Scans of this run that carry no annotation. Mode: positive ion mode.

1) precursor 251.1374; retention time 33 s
(117.0331, 8.1) (135.0437, 15.7) (145.0265, 20.4) (163.0374, 100.0) (164.0405, 9.6) (234.1095, 4.5)

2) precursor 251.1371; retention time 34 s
(117.0317, 6.5) (135.0432, 12.6) (145.0272, 16.5) (163.0374, 100.0) (164.0401, 9.8) (234.1093, 4.8)

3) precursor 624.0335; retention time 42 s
(393.9725, 7.3) (455.9835, 5.5) (477.9878, 6.6) (540.0050, 13.8) (558.0107, 4.6) (622.0290, 100.0)

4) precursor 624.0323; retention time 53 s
(455.9839, 4.4) (475.9923, 5.0) (477.9887, 7.6) (540.0034, 16.0) (558.0113, 6.6) (622.0289, 100.0)

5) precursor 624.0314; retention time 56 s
(393.9685, 5.6) (477.9874, 8.8) (540.0029, 11.5) (558.0161, 7.1) (622.0287, 100.0)

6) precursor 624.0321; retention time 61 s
(455.9832, 5.1) (477.9886, 6.2) (540.0052, 15.0) (558.0126, 4.9) (622.0294, 100.0)

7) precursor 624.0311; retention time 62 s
(477.9894, 6.9) (540.0043, 12.8) (558.0152, 4.8) (622.0276, 100.0)

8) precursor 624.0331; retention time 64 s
(331.9484, 4.1) (393.9687, 4.1) (413.9743, 4.0) (415.9678, 4.2) (455.9856, 4.7) (477.9881, 8.3) (540.0048, 17.9) (558.0146, 8.4) (622.0292, 100.0)

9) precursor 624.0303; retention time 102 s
(393.9677, 4.8) (415.9716, 4.8) (475.9907, 4.6) (477.9877, 6.3) (540.0063, 19.5) (558.0163, 5.5) (622.0298, 100.0)

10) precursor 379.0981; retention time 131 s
(185.0385, 13.3) (207.0636, 5.4) (217.0460, 11.0) (261.1309, 5.0) (319.1357, 33.4) (320.1374, 6.9) (377.1402, 100.0) (379.1000, 17.3)

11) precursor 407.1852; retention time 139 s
(133.0992, 5.4) (175.0368, 5.0) (185.0398, 5.6) (191.1417, 4.2) (209.1495, 7.0) (247.0547, 7.9) (268.0789, 4.5) (349.1830, 22.0) (407.1862, 100.0)

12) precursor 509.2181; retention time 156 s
(347.1233, 7.0) (451.2103, 17.6) (452.2141, 8.1) (509.2183, 100.0)

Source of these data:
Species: Capsicum annuum
Acquired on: maXis
Material: stem
Method: maXis QTOF, C18, positive mode
Project: 3D Nightshade MaXis
